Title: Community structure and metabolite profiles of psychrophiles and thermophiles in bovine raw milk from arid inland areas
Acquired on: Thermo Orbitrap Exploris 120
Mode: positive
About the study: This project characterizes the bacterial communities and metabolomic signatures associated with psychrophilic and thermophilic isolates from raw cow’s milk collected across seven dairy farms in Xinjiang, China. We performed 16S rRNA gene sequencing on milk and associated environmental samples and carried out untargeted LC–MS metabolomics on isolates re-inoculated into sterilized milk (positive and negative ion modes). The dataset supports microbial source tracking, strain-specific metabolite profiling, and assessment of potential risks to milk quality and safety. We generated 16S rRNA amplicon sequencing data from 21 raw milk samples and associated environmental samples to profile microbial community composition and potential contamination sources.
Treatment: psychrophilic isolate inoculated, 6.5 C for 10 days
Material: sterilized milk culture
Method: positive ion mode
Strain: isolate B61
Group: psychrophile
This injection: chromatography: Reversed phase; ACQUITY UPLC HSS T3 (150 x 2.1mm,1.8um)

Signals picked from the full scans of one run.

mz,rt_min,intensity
114.966,0.02,3.2e5
139.488,0.02,4.8e4
233.471,0.03,6.8e4
142.967,0.03,6.1e4
224.966,0.03,8.4e4
390.838,0.04,4.5e4
297.419,0.05,4.3e4
113.970,0.05,7.0e4
114.967,0.06,1.6e5
113.959,0.07,5.7e4
145.986,0.08,4.6e4
112.520,0.08,1.5e5
249.958,0.09,7.6e4
125.964,0.10,1.9e5
158.970,0.10,9.1e4
302.897,0.11,5.7e4
140.992,0.11,4.4e4
201.977,0.11,4.3e4
142.959,0.11,6.3e4
285.419,0.11,4.2e4
235.960,0.12,9.1e4
125.964,0.13,1.8e5
131.534,0.13,8.5e4
168.472,0.13,5.4e4
118.968,0.13,5.0e4
190.979,0.13,4.3e4
144.066,0.14,5.2e4
116.972,0.14,1.3e5
187.985,0.14,4.5e4
163.965,0.15,1.9e5
102.509,0.15,1.6e5
147.971,0.15,1.3e5
135.970,0.15,1.1e5
124.965,0.15,5.7e4
101.012,0.15,2.1e5
249.914,0.15,1.6e5
211.446,0.15,4.2e4
112.520,0.16,2.3e5
119.528,0.16,2.2e5
133.975,0.16,2.1e5
299.890,0.16,1.0e5
120.526,0.16,9.2e4
154.475,0.16,6.6e4
408.788,0.16,4.8e4
282.373,0.16,4.4e4
254.893,0.16,4.2e4
296.863,0.16,4.2e4
239.889,0.16,8.8e4
278.411,0.16,6.1e4
125.972,0.16,5.1e4
176.953,0.16,4.9e4
160.984,0.16,4.7e4
227.983,0.17,1.9e5
308.888,0.17,1.5e5
317.900,0.17,9.9e4
148.959,0.17,8.5e4
245.880,0.17,6.3e4
303.894,0.17,5.5e4
306.893,0.17,4.2e5
280.893,0.17,1.4e5
158.953,0.17,1.0e5
202.972,0.17,6.6e4
138.991,0.17,4.3e4
370.356,0.17,4.1e4
306.424,0.17,4.1e4
145.930,0.17,1.0e5
321.895,0.17,7.8e4
148.971,0.17,6.5e4
203.972,0.17,4.8e4
262.858,0.17,4.5e4
297.918,0.17,4.2e4
161.970,0.18,4.3e5
119.957,0.18,1.1e5
512.823,0.18,7.3e4
157.970,0.18,5.0e4
283.371,0.18,1.4e5
109.022,0.18,1.3e5
142.967,0.18,9.4e4
174.957,0.18,7.3e4
280.868,0.18,6.6e4
150.458,0.18,5.0e4
157.994,0.18,4.9e4
217.999,0.19,2.7e5
160.960,0.19,5.9e4
177.972,0.19,5.7e4
132.531,0.19,4.6e4
169.978,0.19,3.4e5
286.907,0.19,1.5e5
158.953,0.19,1.2e5
254.378,0.19,5.4e4
283.876,0.19,4.3e4
190.004,0.20,1.8e5
291.379,0.20,6.4e4
270.910,0.20,6.1e4
136.463,0.20,5.1e4
295.919,0.20,5.1e4
282.889,0.20,4.4e4
265.887,0.20,5.7e4
250.397,0.20,4.2e4
266.884,0.21,1.9e5
